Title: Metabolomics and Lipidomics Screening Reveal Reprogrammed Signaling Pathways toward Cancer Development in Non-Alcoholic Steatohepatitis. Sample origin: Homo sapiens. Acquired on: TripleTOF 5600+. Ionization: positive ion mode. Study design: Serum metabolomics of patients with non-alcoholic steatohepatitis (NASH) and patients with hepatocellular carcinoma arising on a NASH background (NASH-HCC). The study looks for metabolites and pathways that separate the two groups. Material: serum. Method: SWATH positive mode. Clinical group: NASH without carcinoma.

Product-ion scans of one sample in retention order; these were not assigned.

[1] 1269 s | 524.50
(389.3423, 33)
(457.3673, 39)
(473.3631, 44)
(475.3814, 69)
(491.3748, 56)
(493.3883, 74)
(501.3946, 100)
(502.3995, 37)
(503.3160, 72)
(505.3298, 88)
(507.3552, 82)
(508.3688, 34)
(509.3784, 68)
(513.3555, 58)
(515.3726, 75)
(517.3867, 50)
(519.4061, 96)
(520.4090, 42)

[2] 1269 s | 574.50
(519.4058, 25)
(535.3994, 20)
(537.4152, 19)
(550.6240, 20)
(551.3719, 30)
(553.4027, 24)
(555.3489, 27)
(557.3700, 51)
(558.3700, 22)
(559.3939, 100)
(560.3961, 35)
(561.4088, 21)
(561.4813, 19)
(562.4201, 26)
(563.4279, 23)
(569.3055, 28)
(570.4573, 25)
(571.3363, 29)

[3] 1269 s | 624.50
(355.0718, 36)
(601.4056, 48)
(603.4065, 54)
(604.3828, 100)
(605.3842, 50)
(605.4318, 29)
(607.4341, 50)
(609.4533, 39)
(610.1797, 62)
(611.1814, 45)
(613.3275, 40)
(614.4789, 80)
(615.4663, 62)
(617.4219, 66)
(618.4485, 36)
(619.4819, 86)
(620.4510, 58)
(621.4103, 29)

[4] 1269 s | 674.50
(184.0737, 100)
(459.2786, 7)
(651.4504, 6)
(653.4414, 23)
(654.4398, 15)
(657.4083, 10)
(658.5098, 30)
(659.3899, 9)
(659.5106, 17)
(660.4104, 8)
(661.4155, 14)
(662.4277, 11)
(663.4271, 18)
(664.4343, 11)
(665.4350, 9)
(667.4291, 5)
(669.4003, 6)
(670.4724, 6)

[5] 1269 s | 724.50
(184.0720, 79)
(185.0747, 12)
(540.4742, 3)
(664.4627, 3)
(680.4378, 11)
(681.4456, 5)
(683.5424, 3)
(701.5560, 100)
(702.5594, 69)
(703.5587, 22)
(704.5598, 7)
(711.4865, 4)
(713.4897, 3)

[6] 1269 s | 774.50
(184.0729, 36)
(185.0768, 7)
(737.4564, 10)
(738.4550, 4)
(739.4622, 5)
(758.5679, 100)
(759.5735, 66)
(760.5819, 49)
(761.5858, 19)
(762.5911, 6)
(766.5750, 8)
(767.5627, 4)
(768.5750, 6)
(769.5656, 4)
(770.5144, 5)
(772.5673, 4)

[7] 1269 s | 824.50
(184.0734, 68)
(763.4634, 15)
(800.5438, 12)
(804.5377, 31)
(805.5384, 20)
(806.5604, 66)
(807.5666, 35)
(808.5816, 96)
(809.5919, 54)
(810.5953, 100)
(811.6052, 69)
(812.6060, 42)
(813.6215, 16)
(814.5466, 15)
(815.5330, 19)
(820.5254, 62)
(821.5306, 36)
(822.5367, 74)

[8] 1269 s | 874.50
(184.0709, 30)
(739.5178, 37)
(796.5106, 37)
(850.5636, 53)
(851.5662, 35)
(852.5282, 44)
(853.5419, 36)
(854.5240, 49)
(855.5384, 100)
(856.5630, 83)
(857.5598, 55)
(859.4941, 43)
(861.5148, 33)
(864.5138, 34)
(865.5157, 53)
(869.5534, 27)
(870.4904, 54)
(872.5587, 47)

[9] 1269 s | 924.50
(491.3406, 49)
(513.3060, 46)
(517.2825, 50)
(531.3268, 61)
(545.3132, 78)
(553.3304, 52)
(555.3539, 56)
(796.5239, 88)
(900.5775, 63)
(901.4738, 49)
(902.4750, 76)
(904.4999, 49)
(906.4559, 51)
(913.4080, 50)
(916.5425, 100)
(921.4963, 67)
(922.0098, 54)
(922.3206, 52)

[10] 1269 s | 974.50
(503.3112, 48)
(505.3227, 48)
(525.2930, 48)
(527.3076, 40)
(529.3302, 100)
(543.2845, 57)
(545.3117, 51)
(553.3217, 34)
(567.2844, 47)
(951.6912, 34)
(953.6280, 33)
(961.6123, 49)
(963.6649, 61)
(964.7051, 35)
(967.6688, 38)
(969.6132, 55)
(971.6693, 58)
(972.6451, 64)

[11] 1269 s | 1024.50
(525.3167, 60)
(529.3221, 80)
(531.3477, 80)
(533.3865, 88)
(541.2734, 76)
(545.3269, 84)
(549.3533, 97)
(551.3175, 68)
(553.3249, 71)
(559.4054, 65)
(567.2946, 65)
(569.3098, 81)
(571.3521, 77)
(1001.6225, 67)
(1007.6874, 100)
(1013.6928, 79)
(1020.7034, 87)
(1021.6461, 73)

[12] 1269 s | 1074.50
(559.3832, 48)
(567.2916, 51)
(569.3149, 64)
(575.3694, 52)
(587.3254, 60)
(613.3344, 62)
(1051.6576, 75)
(1053.6511, 47)
(1057.6750, 54)
(1058.7411, 49)
(1059.6746, 100)
(1061.6504, 96)
(1063.6648, 49)
(1064.7041, 72)
(1065.5289, 49)
(1066.6802, 79)
(1069.6122, 74)
(1070.7740, 67)

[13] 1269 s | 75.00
(53.0028, 12)
(53.0382, 3)
(55.0548, 9)
(59.0026, 3)
(59.0494, 100)
(60.0509, 8)
(61.0285, 8)
(65.0381, 5)
(69.0444, 8)
(70.0691, 5)
(72.0438, 3)

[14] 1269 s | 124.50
(58.0657, 22)
(59.0491, 100)
(65.0390, 48)
(72.0805, 14)
(73.0651, 29)
(77.0390, 25)
(79.0551, 19)
(91.0544, 16)
(93.0589, 17)
(105.0709, 14)
(106.0651, 15)
(107.0781, 12)
(108.0798, 13)
(109.0109, 12)
(118.0855, 47)
(120.0794, 15)
(121.0299, 35)
(122.0952, 19)

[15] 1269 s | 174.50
(57.0691, 11)
(77.0385, 13)
(81.0704, 11)
(91.0544, 14)
(93.0696, 12)
(105.0710, 13)
(115.0566, 15)
(117.0636, 12)
(135.0439, 15)
(135.1123, 11)
(149.0237, 56)
(150.0272, 11)
(151.1166, 12)
(158.1009, 14)
(158.1545, 100)
(162.1137, 14)
(163.0447, 14)
(170.0982, 13)

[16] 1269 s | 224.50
(67.0548, 15)
(81.0700, 15)
(91.0531, 15)
(95.0849, 23)
(119.0853, 16)
(131.0851, 15)
(133.1011, 21)
(145.0995, 23)
(149.0229, 94)
(158.0257, 23)
(159.0670, 21)
(163.1486, 15)
(203.1388, 15)
(205.1581, 100)
(207.1642, 22)
(217.1089, 18)
(219.1766, 16)
(220.1831, 44)

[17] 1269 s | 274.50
(57.0692, 4)
(67.0540, 3)
(81.0694, 4)
(95.0837, 3)
(121.0288, 4)
(135.1161, 3)
(149.0230, 100)
(149.1302, 4)
(150.0267, 15)
(205.0870, 7)
(251.1995, 5)
(256.2993, 6)

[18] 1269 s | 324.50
(95.0845, 52)
(107.0815, 45)
(111.1160, 47)
(135.1148, 47)
(139.0005, 73)
(147.0791, 65)
(151.0962, 72)
(157.0127, 59)
(197.9225, 52)
(199.1687, 51)
(263.2419, 55)
(269.1393, 45)
(277.2126, 66)
(285.2334, 59)
(287.2185, 54)
(304.3022, 75)
(311.2511, 90)
(319.2699, 100)

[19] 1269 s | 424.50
(291.2310, 45)
(333.2772, 49)
(347.2911, 45)
(357.2797, 82)
(359.2946, 49)
(375.2997, 88)
(385.3082, 47)
(387.3237, 77)
(389.3320, 47)
(401.3063, 48)
(403.3225, 100)
(405.3363, 97)
(413.2227, 75)
(413.3181, 56)
(414.3026, 57)
(415.3499, 68)
(419.3173, 93)
(421.3329, 73)

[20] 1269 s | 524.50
(457.3661, 43)
(473.3602, 49)
(475.3786, 80)
(476.3805, 33)
(491.3721, 56)
(493.3867, 64)
(501.3916, 100)
(502.3987, 41)
(503.3137, 69)
(505.3287, 86)
(506.3322, 32)
(507.3563, 65)
(509.3781, 64)
(513.3572, 60)
(515.3697, 72)
(517.3854, 38)
(519.4026, 82)
(520.4050, 37)

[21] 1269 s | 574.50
(501.3948, 27)
(519.4046, 34)
(537.4151, 28)
(550.3540, 21)
(550.6300, 21)
(551.3654, 39)
(555.3483, 28)
(557.3676, 56)
(558.3723, 24)
(559.3937, 100)
(560.4025, 43)
(561.4113, 22)
(562.4210, 31)
(563.4236, 21)
(569.3041, 27)
(570.4545, 41)
(571.3376, 31)
(571.4481, 21)

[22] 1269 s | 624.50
(355.0706, 64)
(415.2573, 42)
(601.3998, 57)
(603.4039, 57)
(604.3914, 94)
(605.4091, 71)
(606.4300, 34)
(607.4435, 51)
(610.1824, 74)
(611.1786, 56)
(612.1865, 45)
(613.3286, 50)
(614.4895, 100)
(615.3600, 38)
(615.4663, 75)
(617.4456, 52)
(619.4827, 77)
(621.4163, 47)

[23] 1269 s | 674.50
(184.0727, 100)
(459.2814, 8)
(650.4376, 8)
(651.4510, 10)
(653.4450, 21)
(654.4288, 10)
(655.4111, 9)
(657.4322, 11)
(658.5052, 32)
(659.4097, 11)
(659.5108, 13)
(660.4130, 9)
(661.4076, 14)
(662.4083, 8)
(663.4318, 20)
(664.4368, 7)
(665.4350, 16)
(671.4063, 7)

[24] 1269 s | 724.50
(184.0733, 81)
(185.0765, 11)
(664.4614, 3)
(680.4446, 10)
(681.4451, 4)
(701.5603, 100)
(702.5632, 70)
(703.5637, 23)
(704.5593, 7)
(706.5356, 4)

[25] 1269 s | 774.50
(184.0725, 36)
(185.0768, 7)
(737.4566, 9)
(738.4485, 4)
(739.4604, 3)
(757.5957, 3)
(758.5674, 100)
(759.5726, 61)
(760.5810, 49)
(761.5867, 20)
(762.5909, 6)
(766.5695, 8)
(768.5814, 4)
(770.5175, 5)
(771.5240, 4)
(772.5499, 5)

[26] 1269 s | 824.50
(184.0748, 63)
(800.5525, 16)
(804.5472, 29)
(805.5557, 17)
(806.5697, 60)
(807.5717, 37)
(808.5873, 91)
(809.5872, 56)
(810.6036, 100)
(811.6155, 64)
(812.6077, 27)
(814.5508, 12)
(816.5693, 14)
(817.5510, 12)
(819.5945, 10)
(820.5251, 60)
(821.5345, 36)
(822.5399, 66)

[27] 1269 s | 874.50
(184.0730, 37)
(469.2126, 38)
(475.3498, 35)
(599.5039, 72)
(603.5281, 33)
(853.5787, 56)
(854.5684, 73)
(855.5645, 76)
(856.5395, 100)
(859.5064, 45)
(859.5988, 42)
(861.5613, 41)
(861.6824, 38)
(864.5693, 34)
(866.5230, 37)
(869.5415, 36)
(870.5292, 49)
(872.5666, 51)

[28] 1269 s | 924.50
(475.2740, 73)
(477.3076, 64)
(489.3676, 100)
(529.2847, 81)
(531.3222, 66)
(543.2912, 68)
(796.5156, 66)
(900.6144, 68)
(901.5453, 86)
(902.6434, 65)
(905.5188, 63)
(905.5717, 81)
(906.6300, 70)
(908.6190, 63)
(911.5951, 96)
(917.5928, 76)
(920.6086, 86)
(922.6321, 74)

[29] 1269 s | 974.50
(487.3383, 44)
(489.3580, 66)
(491.3088, 38)
(501.2979, 50)
(503.3056, 88)
(505.3285, 84)
(507.3571, 68)
(513.3562, 40)
(515.3714, 52)
(523.3346, 49)
(525.3213, 50)
(527.3011, 50)
(529.3293, 78)
(531.3416, 100)
(541.2748, 40)
(962.5825, 47)
(965.6340, 51)
(971.6505, 41)

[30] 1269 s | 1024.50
(491.3583, 48)
(503.3187, 63)
(507.3510, 61)
(515.3663, 44)
(529.3267, 66)
(531.3428, 84)
(537.4061, 45)
(541.2668, 45)
(545.2979, 72)
(547.3369, 68)
(549.3605, 60)
(559.3972, 71)
(567.2940, 69)
(569.2974, 100)
(575.3636, 91)
(739.5214, 49)
(1013.6750, 78)
(1019.6824, 56)

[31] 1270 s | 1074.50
(547.3410, 98)
(567.2890, 95)
(569.3124, 74)
(573.3499, 73)
(575.3661, 71)
(587.3168, 92)
(597.3645, 81)
(1051.6014, 89)
(1052.6202, 68)
(1052.6912, 82)
(1059.7209, 71)
(1062.7189, 81)
(1063.7147, 95)
(1065.6188, 71)
(1066.6050, 69)
(1067.7197, 76)
(1068.6443, 100)
(1069.6798, 76)

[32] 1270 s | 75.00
(51.0230, 4)
(53.0022, 15)
(53.0379, 6)
(55.0550, 8)
(59.0501, 100)
(60.0522, 9)
(61.0293, 11)
(65.0391, 5)
(69.0452, 6)
(70.0650, 4)
(72.0445, 4)

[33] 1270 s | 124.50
(58.0659, 32)
(59.0500, 100)
(59.0722, 13)
(65.0394, 45)
(70.0662, 15)
(73.0649, 23)
(77.0384, 30)
(91.0531, 16)
(103.0552, 14)
(106.0640, 23)
(107.0699, 17)
(108.0812, 16)
(109.0113, 16)
(109.0764, 15)
(114.0911, 14)
(118.0876, 89)
(121.0291, 48)
(122.0988, 26)

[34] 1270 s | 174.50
(69.0695, 13)
(73.0652, 12)
(79.0560, 11)
(91.0555, 17)
(93.0684, 12)
(102.0920, 14)
(115.0560, 12)
(129.0686, 11)
(135.0437, 11)
(149.0229, 44)
(151.1137, 12)
(157.0945, 16)
(158.0970, 12)
(158.1541, 100)
(159.1562, 13)
(163.0380, 12)
(170.0964, 17)
(172.1009, 11)

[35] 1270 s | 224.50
(67.0533, 13)
(91.0533, 14)
(93.0684, 16)
(119.0855, 14)
(121.0259, 14)
(131.0883, 13)
(133.0984, 15)
(145.0984, 16)
(149.0220, 100)
(159.0631, 16)
(173.0843, 13)
(177.1248, 13)
(203.1452, 14)
(205.1577, 75)
(207.1706, 13)
(217.1076, 15)
(219.1731, 22)
(220.1808, 23)

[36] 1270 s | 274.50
(57.0691, 3)
(81.0689, 3)
(121.0283, 4)
(149.0226, 100)
(150.0258, 13)
(205.0856, 8)
(256.2988, 4)

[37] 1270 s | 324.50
(139.0038, 70)
(147.0793, 58)
(151.0937, 48)
(153.0701, 36)
(157.0124, 63)
(199.1702, 43)
(277.2168, 62)
(281.2530, 59)
(289.2663, 38)
(297.2467, 39)
(300.3601, 36)
(301.1472, 46)
(304.3010, 73)
(305.2463, 47)
(311.2560, 100)
(317.1150, 37)
(319.2797, 70)
(322.2405, 37)

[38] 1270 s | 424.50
(333.2831, 41)
(357.2800, 89)
(375.3042, 84)
(377.3005, 50)
(383.2937, 39)
(385.3111, 59)
(387.3230, 76)
(401.3118, 63)
(403.3236, 100)
(405.3385, 100)
(413.2249, 66)
(413.3194, 65)
(414.3044, 50)
(415.2867, 43)
(415.3530, 80)
(417.3430, 53)
(419.3161, 77)
(421.3380, 70)

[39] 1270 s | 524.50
(457.3658, 43)
(473.3612, 41)
(475.3809, 70)
(491.3727, 48)
(493.3875, 55)
(501.3938, 95)
(502.3967, 37)
(503.3127, 64)
(505.3319, 81)
(506.3377, 34)
(507.3547, 75)
(508.3596, 40)
(509.3555, 72)
(513.3558, 53)
(515.3696, 83)
(517.3862, 42)
(519.4018, 100)
(520.4091, 38)

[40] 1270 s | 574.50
(279.2327, 28)
(501.3953, 27)
(519.4053, 38)
(537.4130, 31)
(550.3569, 27)
(550.6289, 27)
(551.3676, 43)
(555.3546, 41)
(557.3725, 74)
(558.3786, 32)
(559.3980, 100)
(560.4046, 47)
(561.4135, 27)
(562.4196, 41)
(563.4252, 30)
(569.3044, 40)
(570.4563, 50)
(571.3408, 41)

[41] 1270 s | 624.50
(355.0691, 40)
(415.2522, 34)
(601.3801, 47)
(603.4064, 62)
(604.3887, 100)
(605.4104, 72)
(610.1833, 51)
(611.1865, 39)
(611.3149, 34)
(613.3282, 48)
(613.4228, 34)
(614.4844, 93)
(615.3527, 40)
(615.4672, 67)
(617.4471, 56)
(619.4815, 75)
(620.4858, 47)
(621.4119, 54)

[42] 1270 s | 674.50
(184.0726, 100)
(459.2750, 8)
(650.4510, 6)
(651.4454, 10)
(652.4427, 6)
(653.4375, 21)
(654.4384, 12)
(655.4233, 7)
(657.3810, 7)
(658.5099, 27)
(659.5093, 13)
(661.4117, 16)
(662.4155, 8)
(663.4207, 15)
(664.4464, 7)
(665.4332, 11)
(667.4500, 9)
(670.4542, 8)

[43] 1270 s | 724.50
(184.0718, 82)
(185.0747, 11)
(540.4676, 3)
(664.4640, 6)
(680.4384, 12)
(681.4351, 6)
(682.4376, 5)
(701.5569, 100)
(702.5589, 70)
(703.5636, 24)
(704.5643, 7)
(707.5190, 3)
(713.4912, 5)
(716.5346, 3)

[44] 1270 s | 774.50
(184.0712, 34)
(185.0752, 9)
(737.4473, 8)
(738.4551, 3)
(739.4424, 4)
(758.5647, 100)
(759.5698, 66)
(760.5784, 48)
(761.5878, 19)
(762.5803, 5)
(766.5645, 7)
(767.5402, 5)
(768.5830, 4)
(770.5107, 4)
(771.5110, 3)
(772.5656, 4)

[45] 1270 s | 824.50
(184.0732, 65)
(800.5568, 12)
(804.5441, 30)
(805.5555, 15)
(806.5603, 56)
(807.5718, 33)
(808.5844, 93)
(809.5836, 54)
(810.6016, 100)
(811.5087, 10)
(811.6090, 62)
(812.6216, 25)
(814.5617, 11)
(815.5518, 11)
(818.5847, 11)
(820.5239, 62)
(821.5248, 32)
(822.5403, 58)

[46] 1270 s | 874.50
(599.5081, 34)
(739.5237, 35)
(797.5306, 49)
(850.6077, 33)
(851.5804, 42)
(852.5419, 42)
(853.5378, 60)
(854.5144, 62)
(854.5902, 42)
(855.4985, 42)
(855.5455, 79)
(856.5463, 100)
(857.5638, 65)
(861.6667, 42)
(862.5298, 45)
(870.4563, 34)
(870.5401, 43)
(872.5405, 55)

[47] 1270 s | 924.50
(461.3333, 56)
(467.3690, 65)
(475.3548, 95)
(477.3015, 84)
(487.3332, 56)
(489.3540, 85)
(493.3452, 51)
(503.3139, 59)
(505.3303, 94)
(507.3502, 73)
(509.3385, 64)
(515.3691, 57)
(527.3159, 52)
(529.3276, 99)
(531.3381, 100)
(796.5303, 76)
(902.6218, 74)
(906.2667, 66)

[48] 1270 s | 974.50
(487.3240, 45)
(489.3446, 52)
(503.3150, 80)
(505.3284, 89)
(507.3431, 83)
(510.3978, 38)
(513.3472, 43)
(515.3691, 39)
(523.3411, 44)
(527.3098, 46)
(529.3237, 80)
(531.3369, 100)
(533.3722, 39)
(545.3107, 48)
(551.3073, 39)
(553.3098, 40)
(963.5577, 39)
(965.6396, 40)

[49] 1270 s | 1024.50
(505.3253, 52)
(515.3611, 53)
(531.3525, 54)
(541.2665, 77)
(543.2842, 84)
(545.3121, 100)
(551.3065, 71)
(553.3137, 52)
(559.3933, 50)
(567.2802, 55)
(569.2990, 69)
(571.3250, 65)
(585.2997, 64)
(1003.5865, 48)
(1005.5455, 70)
(1009.6758, 67)
(1013.6702, 61)
(1022.6959, 62)

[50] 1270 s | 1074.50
(541.2734, 52)
(567.2888, 81)
(569.3112, 65)
(573.3595, 51)
(575.3724, 60)
(577.4003, 55)
(595.3269, 76)
(597.3481, 76)
(615.3562, 63)
(1055.6088, 61)
(1058.7220, 67)
(1059.6622, 54)
(1061.6855, 100)
(1064.7648, 56)
(1065.6888, 73)
(1067.6235, 87)
(1068.7548, 56)
(1072.7231, 61)

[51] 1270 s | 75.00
(53.0024, 14)
(53.0388, 7)
(54.0034, 3)
(56.0490, 4)
(58.0287, 4)
(59.0486, 100)
(60.0487, 5)
(61.0273, 10)
(65.0380, 5)
(69.0439, 15)
(70.0643, 4)

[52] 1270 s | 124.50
(58.0669, 20)
(59.0490, 100)
(59.0723, 12)
(65.0386, 41)
(70.0662, 12)
(72.0808, 12)
(73.0654, 15)
(77.0396, 13)
(79.0522, 23)
(91.0541, 15)
(93.0606, 10)
(107.0708, 14)
(108.0769, 16)
(109.0132, 14)
(111.0839, 14)
(118.0867, 61)
(121.0282, 22)
(122.0976, 19)

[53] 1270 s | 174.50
(55.0532, 10)
(67.0532, 10)
(73.0640, 11)
(91.0519, 10)
(102.0900, 13)
(117.0601, 11)
(135.0415, 10)
(135.1033, 19)
(139.1111, 10)
(149.0212, 54)
(149.1167, 12)
(150.0285, 12)
(158.0936, 18)
(158.1531, 100)
(159.1560, 11)
(163.0393, 17)
(170.0974, 12)
(171.1014, 10)

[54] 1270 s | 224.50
(67.0525, 17)
(93.0681, 21)
(105.0667, 16)
(119.0856, 15)
(121.0991, 21)
(133.0979, 21)
(135.1131, 21)
(149.0216, 100)
(159.0625, 20)
(161.1302, 16)
(163.1439, 17)
(189.1619, 17)
(205.1563, 93)
(206.1593, 31)
(207.1686, 15)
(217.1032, 16)
(219.1711, 20)
(220.1819, 31)

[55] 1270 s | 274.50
(57.0702, 4)
(67.0539, 3)
(81.0695, 4)
(95.0851, 4)
(121.0287, 4)
(149.0236, 100)
(150.0277, 17)
(205.0854, 7)
(251.2014, 4)
(256.3008, 6)
(270.2829, 4)

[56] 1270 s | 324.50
(91.0549, 37)
(139.0034, 58)
(147.0812, 36)
(151.0979, 57)
(157.0157, 44)
(199.1683, 43)
(277.2180, 45)
(281.2447, 41)
(295.2365, 35)
(301.1429, 55)
(303.2314, 36)
(304.3024, 100)
(305.2521, 70)
(309.2419, 37)
(311.2584, 67)
(315.2371, 38)
(319.2747, 54)
(321.2505, 44)

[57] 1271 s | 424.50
(333.2774, 36)
(357.2807, 55)
(375.2988, 65)
(383.2935, 38)
(385.3098, 61)
(387.3269, 62)
(389.3377, 39)
(401.3134, 58)
(403.3227, 86)
(405.3337, 100)
(407.3207, 40)
(413.2235, 40)
(413.3294, 47)
(414.3040, 43)
(415.3527, 70)
(417.3513, 58)
(419.3150, 76)
(421.3348, 60)

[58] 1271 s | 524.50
(457.3680, 34)
(473.3615, 39)
(475.3774, 53)
(491.3712, 43)
(493.3877, 45)
(501.3913, 100)
(502.3949, 44)
(503.3151, 69)
(505.3268, 78)
(506.3286, 35)
(507.3510, 83)
(508.3596, 37)
(509.3581, 61)
(513.3544, 61)
(515.3692, 80)
(517.3868, 42)
(519.4011, 93)
(520.4056, 39)

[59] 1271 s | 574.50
(279.2322, 24)
(501.3955, 27)
(517.3875, 25)
(519.4047, 40)
(537.4155, 33)
(551.3745, 34)
(555.3484, 32)
(557.3718, 69)
(558.3705, 28)
(559.3967, 100)
(560.3974, 38)
(561.4144, 43)
(562.4207, 34)
(563.4258, 26)
(567.2863, 26)
(569.3025, 32)
(570.4601, 42)
(571.3404, 35)

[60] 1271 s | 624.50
(355.0707, 47)
(603.4053, 43)
(604.3895, 77)
(605.4108, 63)
(607.4446, 58)
(609.4590, 40)
(610.1885, 66)
(611.1841, 48)
(612.1783, 35)
(613.3314, 40)
(614.4840, 100)
(615.3527, 36)
(615.4641, 61)
(617.4507, 37)
(618.4404, 36)
(619.4857, 74)
(620.4828, 34)
(621.4150, 39)

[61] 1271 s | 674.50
(184.0714, 100)
(459.2748, 9)
(650.4318, 7)
(651.4592, 8)
(653.4352, 18)
(654.4345, 10)
(655.4396, 7)
(657.3878, 5)
(658.5023, 29)
(659.3807, 6)
(659.5040, 12)
(660.4230, 7)
(661.3962, 15)
(662.4291, 9)
(663.4293, 17)
(664.4349, 8)
(665.4284, 13)
(670.4607, 6)

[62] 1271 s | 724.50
(184.0721, 81)
(185.0757, 12)
(540.4748, 4)
(664.4680, 5)
(680.4395, 13)
(681.4450, 5)
(683.5445, 3)
(701.5580, 100)
(702.5605, 67)
(703.5629, 22)
(704.5620, 6)
(705.5523, 3)
(713.4800, 4)

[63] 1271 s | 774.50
(184.0720, 36)
(185.0761, 6)
(737.4587, 7)
(758.5675, 100)
(759.5707, 68)
(760.5798, 45)
(761.5837, 19)
(762.5947, 5)
(766.5709, 7)
(767.5748, 4)
(768.5844, 3)
(769.5894, 3)
(772.5461, 4)

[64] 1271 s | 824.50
(184.0725, 64)
(800.5275, 11)
(804.5416, 23)
(805.5416, 16)
(806.5629, 56)
(807.5719, 28)
(808.5815, 89)
(809.5901, 53)
(810.5992, 100)
(811.6152, 61)
(812.6194, 33)
(813.5610, 14)
(814.5502, 16)
(815.5649, 13)
(816.5743, 12)
(820.5273, 48)
(821.5250, 32)
(822.5370, 60)

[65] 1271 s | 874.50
(599.5016, 59)
(739.5212, 50)
(796.5116, 74)
(797.5334, 63)
(854.5212, 60)
(855.4474, 49)
(855.5472, 98)
(855.6002, 44)
(856.5573, 100)
(857.5742, 60)
(859.5634, 53)
(861.5278, 55)
(861.6632, 49)
(864.5108, 47)
(866.5089, 47)
(867.5233, 45)
(870.4658, 55)
(872.5611, 80)

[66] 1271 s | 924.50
(475.3220, 93)
(477.2982, 71)
(487.3332, 91)
(489.3486, 100)
(491.3167, 72)
(503.3129, 69)
(505.3246, 81)
(507.3502, 55)
(513.3514, 58)
(529.3298, 62)
(531.3273, 59)
(551.3004, 56)
(739.5226, 70)
(900.5968, 87)
(908.2446, 58)
(908.6288, 62)
(915.5526, 60)
(922.0089, 76)

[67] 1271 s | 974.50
(489.3527, 51)
(499.2800, 64)
(507.3602, 100)
(513.3423, 74)
(525.3007, 70)
(527.3100, 87)
(529.3356, 73)
(541.2688, 57)
(543.2663, 60)
(573.3137, 51)
(739.5026, 52)
(952.6122, 61)
(955.6398, 57)
(956.6254, 59)
(957.5642, 86)
(961.4575, 73)
(963.4451, 57)
(966.7055, 92)

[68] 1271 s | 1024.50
(513.3539, 63)
(529.3254, 77)
(531.3455, 61)
(541.2687, 51)
(545.3046, 53)
(551.3151, 72)
(553.3331, 65)
(567.2858, 64)
(569.3204, 79)
(575.3769, 61)
(583.2853, 55)
(1005.6472, 100)
(1006.6410, 54)
(1007.6884, 59)
(1009.6156, 77)
(1012.6430, 64)
(1014.6472, 52)
(1017.6641, 64)

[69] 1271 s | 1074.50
(529.3326, 66)
(559.2732, 51)
(577.3912, 88)
(583.3005, 66)
(585.2932, 54)
(593.3287, 68)
(595.3318, 56)
(597.3539, 73)
(613.3356, 55)
(739.5217, 100)
(740.5355, 52)
(1051.5775, 60)
(1053.6893, 91)
(1056.7305, 78)
(1057.6528, 62)
(1062.6688, 83)
(1065.7098, 60)
(1068.6206, 90)

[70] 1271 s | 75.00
(51.0225, 3)
(53.0016, 11)
(53.0377, 5)
(59.0484, 100)
(60.0443, 11)
(60.0797, 6)
(61.0308, 9)
(65.0397, 5)
(69.0432, 7)
(70.0641, 7)

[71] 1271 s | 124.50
(58.0658, 46)
(59.0499, 100)
(59.0723, 26)
(65.0390, 60)
(72.0814, 22)
(73.0650, 40)
(77.0383, 25)
(79.0552, 20)
(91.0536, 43)
(93.0601, 24)
(106.0656, 14)
(108.0799, 19)
(109.0117, 15)
(114.0907, 20)
(116.0732, 16)
(118.0867, 78)
(121.0274, 34)
(122.0941, 23)

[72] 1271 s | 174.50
(57.0698, 10)
(73.0640, 18)
(91.0517, 12)
(95.0836, 10)
(102.0890, 13)
(128.0626, 11)
(135.0416, 12)
(135.1135, 15)
(149.0222, 53)
(150.0279, 11)
(157.0882, 19)
(158.0978, 15)
(158.1526, 100)
(159.1550, 11)
(163.1194, 10)
(170.0963, 13)
(171.1466, 10)
(172.1116, 11)

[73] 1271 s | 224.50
(93.0704, 17)
(107.0850, 13)
(117.0689, 14)
(140.9998, 14)
(147.1213, 16)
(149.0232, 100)
(159.0665, 16)
(177.0538, 14)
(179.1039, 18)
(203.1401, 15)
(205.1588, 72)
(206.1642, 14)
(207.1758, 20)
(209.1512, 14)
(217.1069, 25)
(219.1755, 31)
(220.1826, 21)
(222.1139, 15)

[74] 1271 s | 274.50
(57.0708, 4)
(95.0851, 3)
(121.0293, 5)
(149.0239, 100)
(150.0271, 11)
(205.0869, 7)
(256.3004, 4)
(270.2816, 4)
